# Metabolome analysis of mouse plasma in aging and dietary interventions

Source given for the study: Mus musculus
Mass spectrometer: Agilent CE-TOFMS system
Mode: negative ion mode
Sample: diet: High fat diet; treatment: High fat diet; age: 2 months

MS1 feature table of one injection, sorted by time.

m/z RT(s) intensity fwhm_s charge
62.028 863 2.4e3 4 -
124.031 863 2.0e3 9 -
120.243 864 5.6e3 5 -
120.498 864 4.0e3 3 -
121.176 864 2.3e3 6 -
58.865 865 4.1e3 7 -
121.675 865 1.5e3 6 -
120.364 866 4.9e3 7 -
123.993 866 1.9e3 15 -
58.682 867 4.0e3 5 -
115.038 867 2.8e3 12 -
60.963 867 2.5e3 4 -
118.476 867 1.8e3 3 -
121.599 867 1.7e3 9 -
60.423 868 4.6e3 3 -
60.799 868 3.0e3 6 -
61.222 868 2.4e3 5 -
150.043 868 1.5e3 13 -
118.122 868 2.0e3 4 -
123.989 868 1.9e3 5 -
92.147 869 1.1e4 7 -
92.291 869 3.4e3 7 -
61.381 869 2.0e3 5 -
61.691 869 1.5e3 5 -
59.850 870 8.9e3 5 -
121.740 870 1.4e3 4 -
77.993 870 3.4e3 10 -
89.028 870 2.8e3 11 -
59.774 871 1.0e4 3 -
60.768 871 2.8e3 5 -
58.941 872 4.6e3 7 -
120.996 872 2.3e3 5 -
124.035 872 2.1e3 16 -
118.147 872 1.9e3 5 -
60.121 873 8.9e3 8 -
119.886 873 7.4e3 4 -
121.252 873 2.4e3 7 -
150.048 873 1.5e3 3 -
120.210 874 7.0e3 5 -
120.888 874 2.6e3 5 -
